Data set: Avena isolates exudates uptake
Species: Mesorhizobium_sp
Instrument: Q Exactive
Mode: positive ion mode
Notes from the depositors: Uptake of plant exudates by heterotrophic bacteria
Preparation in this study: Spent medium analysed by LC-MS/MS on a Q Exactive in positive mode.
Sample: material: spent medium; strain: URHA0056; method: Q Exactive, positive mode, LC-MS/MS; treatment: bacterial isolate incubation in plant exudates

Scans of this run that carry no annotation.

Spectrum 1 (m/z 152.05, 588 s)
BEGIN PEAKS
58.0662	155
59.0741	219
89.0609	30
107.0856	19
135.0448	86
145.8948	17
152.0479	1000
END PEAKS

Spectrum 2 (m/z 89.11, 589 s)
BEGIN PEAKS
70.0662	238
72.0454	162
72.0818	1000
END PEAKS

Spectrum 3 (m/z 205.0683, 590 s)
BEGIN PEAKS
57.0710	107
116.0533	163
142.0357	186
149.0239	1000
205.0694	481
END PEAKS

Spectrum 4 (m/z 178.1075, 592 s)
BEGIN PEAKS
74.0611	35
88.0226	89
88.0766	45
114.0921	101
132.1025	767
149.0239	36
160.0977	50
178.1081	1000
END PEAKS

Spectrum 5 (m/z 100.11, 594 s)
BEGIN PEAKS
55.0554	376
56.9660	269
59.0615	1000
71.9529	127
83.0865	791
100.1128	246
END PEAKS

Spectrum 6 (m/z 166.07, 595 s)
BEGIN PEAKS
101.0095	30
119.0197	270
120.0207	130
121.0170	42
124.0252	83
137.0302	94
142.0357	697
143.0366	299
144.0328	210
149.0245	215
149.0720	29
160.0460	175
161.0474	37
166.0731	1000
END PEAKS

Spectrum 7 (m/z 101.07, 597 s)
BEGIN PEAKS
55.0553	131
59.0615	1000
60.0456	72
74.0974	86
83.0867	242
101.0718	76
END PEAKS

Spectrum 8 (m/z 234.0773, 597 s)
BEGIN PEAKS
112.0741	286
144.9936	1000
234.0780	960
END PEAKS

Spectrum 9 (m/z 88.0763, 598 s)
BEGIN PEAKS
70.0662	311
72.0454	34
72.0818	224
88.0766	1000
END PEAKS

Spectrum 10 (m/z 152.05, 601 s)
BEGIN PEAKS
58.0663	131
59.0742	188
76.9602	17
96.0744	17
125.8407	16
134.0606	39
152.0479	1000
END PEAKS

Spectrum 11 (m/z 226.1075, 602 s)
BEGIN PEAKS
60.0455	1000
90.0557	60
114.9621	100
226.1094	202
END PEAKS

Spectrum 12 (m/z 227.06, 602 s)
BEGIN PEAKS
60.0455	1000
85.0118	42
90.0560	93
98.0223	68
98.9195	52
114.9623	380
END PEAKS

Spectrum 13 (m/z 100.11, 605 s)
BEGIN PEAKS
55.0554	317
56.9659	218
59.0615	1000
60.0455	44
71.9529	109
83.0865	766
100.1130	254
END PEAKS

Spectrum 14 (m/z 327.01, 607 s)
BEGIN PEAKS
98.9850	1000
103.0399	131
174.9930	459
251.0010	169
265.1291	157
311.1342	111
END PEAKS

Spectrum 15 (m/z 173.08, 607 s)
BEGIN PEAKS
89.0717	64
101.1325	32
103.0445	33
111.0447	51
128.0715	39
130.0402	38
137.1503	32
155.0710	51
173.0794	1000
END PEAKS

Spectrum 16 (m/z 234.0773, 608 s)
BEGIN PEAKS
112.0741	279
144.9936	997
234.0780	1000
END PEAKS

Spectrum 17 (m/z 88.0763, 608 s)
BEGIN PEAKS
70.0662	322
72.0454	53
72.0818	222
88.0766	1000
END PEAKS

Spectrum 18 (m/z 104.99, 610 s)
BEGIN PEAKS
53.0398	77
58.0662	205
60.0820	51
70.0663	553
88.0767	1000
END PEAKS

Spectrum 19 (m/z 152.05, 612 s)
BEGIN PEAKS
58.0663	137
59.0741	188
60.9963	13
69.9916	12
96.9190	13
112.0914	14
121.9369	14
134.0607	34
135.1737	16
152.0479	1000
END PEAKS

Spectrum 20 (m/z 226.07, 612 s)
BEGIN PEAKS
60.0455	1000
90.0558	99
107.0501	45
226.0709	664
END PEAKS

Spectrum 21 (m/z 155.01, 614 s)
BEGIN PEAKS
57.0347	119
98.9851	1000
155.0110	193
END PEAKS

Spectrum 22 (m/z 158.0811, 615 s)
BEGIN PEAKS
56.0506	236
58.0663	211
68.0505	124
70.0661	301
74.9321	489
76.9290	444
86.0609	252
88.0769	215
100.0765	873
100.9891	227
112.0398	215
112.0764	1000
114.0557	909
128.0712	548
130.0868	773
140.0711	338
142.0508	386
158.0818	260
END PEAKS

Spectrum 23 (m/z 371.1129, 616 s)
BEGIN PEAKS
95.0498	27
111.0449	35
173.0932	29
275.0722	42
277.0877	42
293.0807	147
303.0665	107
307.0967	96
311.0917	30
321.0769	403
322.0800	36
325.1079	121
335.0924	185
339.0874	132
353.1038	275
355.0696	25
357.1280	26
371.1137	1000
END PEAKS

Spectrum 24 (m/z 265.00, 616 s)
BEGIN PEAKS
175.0396	116
219.0666	102
223.9776	433
241.9642	46
241.9883	1000
256.0036	294
END PEAKS

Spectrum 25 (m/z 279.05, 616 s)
BEGIN PEAKS
149.0239	454
189.0553	44
207.0659	90
261.0404	1000
262.0431	78
279.0509	129
END PEAKS

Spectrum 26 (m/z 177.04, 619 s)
BEGIN PEAKS
88.0227	252
98.9849	142
117.0345	155
129.1056	205
132.0663	130
132.1021	42
145.0291	1000
146.0326	52
149.0237	484
149.0605	147
END PEAKS

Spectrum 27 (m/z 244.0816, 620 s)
BEGIN PEAKS
84.0453	104
97.0292	419
130.0504	1000
142.0506	44
180.0657	183
208.0609	58
226.0719	609
244.0833	146
END PEAKS

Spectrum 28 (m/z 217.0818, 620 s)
BEGIN PEAKS
60.0455	128
70.0661	102
84.0453	510
106.0507	1000
111.0447	61
116.0351	41
126.0558	79
155.0708	117
171.0772	74
173.0813	92
199.0716	131
217.0828	245
END PEAKS

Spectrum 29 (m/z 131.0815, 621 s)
BEGIN PEAKS
56.0506	274
58.0662	192
60.0455	67
72.0454	53
72.0692	134
84.0454	762
84.0816	47
85.0293	153
85.0769	376
86.0610	225
88.0403	199
88.0767	51
91.0554	44
100.0403	45
102.0558	874
114.0555	128
114.9622	45
131.0820	1000
END PEAKS

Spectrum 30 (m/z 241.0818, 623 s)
BEGIN PEAKS
84.0454	1000
85.0658	284
129.0664	52
130.0505	473
195.0773	72
223.0706	95
241.0822	326
END PEAKS

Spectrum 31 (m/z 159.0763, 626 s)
BEGIN PEAKS
58.0662	47
76.9288	92
85.0770	71
87.0927	44
88.0403	61
102.0557	116
114.0556	175
131.0820	1000
159.0771	125
END PEAKS

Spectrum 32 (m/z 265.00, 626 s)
BEGIN PEAKS
223.9773	524
241.9882	1000
247.0715	99
256.0042	248
END PEAKS

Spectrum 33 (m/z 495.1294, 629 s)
BEGIN PEAKS
59.0220	11
129.0555	21
133.9551	15
175.1373	15
229.2267	15
321.0784	126
339.0874	283
442.8888	18
470.2052	15
477.1207	282
478.1246	19
495.1306	1000
END PEAKS

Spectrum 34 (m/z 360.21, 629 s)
BEGIN PEAKS
70.0662	96
72.0820	134
86.0974	322
148.0607	193
185.1655	979
213.1604	1000
228.0989	353
247.1300	47
261.1457	92
360.2142	145
END PEAKS

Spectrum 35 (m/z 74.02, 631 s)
BEGIN PEAKS
56.0507	1000
60.0721	394
61.0020	344
END PEAKS

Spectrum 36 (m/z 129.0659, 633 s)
BEGIN PEAKS
83.0614	843
84.0454	197
129.0666	1000
END PEAKS

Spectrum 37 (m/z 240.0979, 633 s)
BEGIN PEAKS
60.0455	100
84.0456	78
85.0659	26
95.0614	93
166.0981	121
194.0933	568
195.0973	23
196.1094	69
212.1042	161
222.0888	76
240.0992	1000
END PEAKS

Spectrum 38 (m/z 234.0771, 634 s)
BEGIN PEAKS
112.0741	271
144.9936	1000
234.0778	989
END PEAKS

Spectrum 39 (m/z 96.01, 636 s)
BEGIN PEAKS
54.0351	142
58.0615	119
67.0554	184
68.0507	1000
END PEAKS

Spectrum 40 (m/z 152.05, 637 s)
BEGIN PEAKS
58.0663	108
59.0741	207
124.0756	15
134.0605	29
147.9475	15
152.0480	1000
END PEAKS

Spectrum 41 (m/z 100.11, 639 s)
BEGIN PEAKS
55.0554	360
56.9658	112
59.0615	1000
71.9527	66
83.0865	917
100.1129	239
END PEAKS

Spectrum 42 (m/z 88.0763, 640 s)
BEGIN PEAKS
70.0662	297
72.0455	45
72.0818	105
88.0766	1000
END PEAKS

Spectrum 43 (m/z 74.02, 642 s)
BEGIN PEAKS
56.0507	1000
END PEAKS

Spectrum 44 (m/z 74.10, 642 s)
BEGIN PEAKS
56.0505	14
74.0975	1000
END PEAKS

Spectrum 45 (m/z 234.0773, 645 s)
BEGIN PEAKS
112.0740	267
144.9936	916
216.0876	74
234.0778	1000
END PEAKS

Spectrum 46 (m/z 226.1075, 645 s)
BEGIN PEAKS
60.0456	1000
90.0558	119
114.9619	97
226.1090	218
END PEAKS

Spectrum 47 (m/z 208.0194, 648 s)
BEGIN PEAKS
62.9828	73
159.9989	155
178.0096	1000
190.0098	68
208.0201	729
END PEAKS

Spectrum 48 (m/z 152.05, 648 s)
BEGIN PEAKS
58.0663	141
59.0741	217
133.1227	15
134.0609	61
152.0479	1000
END PEAKS

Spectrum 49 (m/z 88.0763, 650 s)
BEGIN PEAKS
70.0662	300
72.0455	53
72.0818	111
88.0766	1000
END PEAKS

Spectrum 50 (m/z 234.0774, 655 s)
BEGIN PEAKS
112.0742	266
144.9937	1000
234.0780	976
END PEAKS

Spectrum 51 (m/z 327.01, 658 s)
BEGIN PEAKS
98.9850	1000
174.9930	512
251.0016	222
END PEAKS

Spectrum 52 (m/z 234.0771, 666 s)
BEGIN PEAKS
112.0741	302
144.9936	1000
234.0777	893
END PEAKS

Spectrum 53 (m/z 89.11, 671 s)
BEGIN PEAKS
70.0662	518
72.0455	332
72.0818	1000
END PEAKS

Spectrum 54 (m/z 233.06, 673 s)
BEGIN PEAKS
112.0739	233
144.9936	869
174.0773	81
233.0638	1000
END PEAKS

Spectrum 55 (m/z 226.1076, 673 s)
BEGIN PEAKS
60.0455	1000
74.0612	45
90.0559	82
114.9622	93
178.7986	43
226.1101	307
END PEAKS

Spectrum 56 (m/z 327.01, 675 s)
BEGIN PEAKS
98.9850	1000
174.9929	469
227.1032	54
251.0002	133
END PEAKS

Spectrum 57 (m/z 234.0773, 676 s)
BEGIN PEAKS
112.0740	285
144.9938	975
234.0784	1000
END PEAKS

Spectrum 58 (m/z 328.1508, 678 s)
BEGIN PEAKS
98.9851	316
114.0555	103
174.9926	136
183.1142	25
185.0932	23
227.1035	578
238.1205	44
328.1516	1000
END PEAKS

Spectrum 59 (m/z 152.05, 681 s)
BEGIN PEAKS
58.0663	166
59.0741	229
70.0199	18
89.0606	27
134.0607	32
152.0479	1000
END PEAKS

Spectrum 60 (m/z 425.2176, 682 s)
BEGIN PEAKS
173.1324	72
191.1422	56
212.8508	50
282.7766	53
307.1701	86
325.1803	255
338.2745	59
343.1915	418
361.2014	117
371.1859	109
379.2147	57
389.1970	266
407.2070	304
425.2193	1000
END PEAKS

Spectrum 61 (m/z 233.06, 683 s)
BEGIN PEAKS
112.0740	204
144.9936	1000
END PEAKS

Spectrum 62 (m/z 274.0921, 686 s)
BEGIN PEAKS
70.0662	67
97.0291	500
130.0504	1000
142.0509	112
183.7796	53
192.0666	203
226.0717	352
233.0634	112
234.0775	263
238.0722	876
239.0754	70
256.0832	427
274.0943	352
END PEAKS

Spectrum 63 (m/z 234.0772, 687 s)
BEGIN PEAKS
112.0741	247
144.9936	1000
234.0781	926
END PEAKS

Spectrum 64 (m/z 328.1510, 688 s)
BEGIN PEAKS
98.9851	112
114.0557	94
174.9930	39
183.1140	26
185.0923	28
210.1241	34
227.1035	578
228.1067	34
238.1198	27
282.1474	27
286.1416	26
328.1517	1000
END PEAKS

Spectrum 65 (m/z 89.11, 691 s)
BEGIN PEAKS
70.0663	548
71.0697	72
72.0455	406
72.0818	1000
END PEAKS

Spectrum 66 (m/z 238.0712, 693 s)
BEGIN PEAKS
80.9489	65
91.0553	68
97.0292	59
104.8853	38
109.0293	429
110.0606	39
142.0505	48
149.9204	41
154.0506	93
164.0714	240
192.0662	645
202.0513	59
210.0772	50
223.0859	39
238.0717	1000
END PEAKS

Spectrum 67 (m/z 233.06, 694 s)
BEGIN PEAKS
112.0741	223
144.9936	1000
233.0638	629
END PEAKS

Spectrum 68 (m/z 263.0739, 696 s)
BEGIN PEAKS
104.9932	1000
116.0536	64
153.0518	66
END PEAKS

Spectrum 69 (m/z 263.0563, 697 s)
BEGIN PEAKS
104.9931	402
116.0531	28
131.8398	29
176.0679	29
212.8456	30
263.0564	1000
END PEAKS

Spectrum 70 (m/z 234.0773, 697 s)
BEGIN PEAKS
112.0742	240
144.9936	877
234.0779	1000
END PEAKS

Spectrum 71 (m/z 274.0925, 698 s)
BEGIN PEAKS
97.0293	586
127.0399	77
130.0506	1000
142.0501	212
164.0718	41
192.0667	120
226.0717	372
234.0779	97
238.0721	909
239.0752	48
256.0825	500
274.0934	265
END PEAKS

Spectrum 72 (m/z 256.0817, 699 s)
BEGIN PEAKS
97.0293	1000
127.0391	54
130.0507	161
142.0505	152
215.0536	275
226.0714	125
238.0718	154
256.0818	170
END PEAKS

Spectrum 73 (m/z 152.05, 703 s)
BEGIN PEAKS
58.0662	139
59.0741	195
82.9794	14
89.0607	17
107.1483	17
134.0609	23
146.9401	13
152.0478	1000
END PEAKS

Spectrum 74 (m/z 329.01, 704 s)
BEGIN PEAKS
98.9851	1000
174.9927	335
176.9898	149
251.0023	49
252.9972	164
END PEAKS
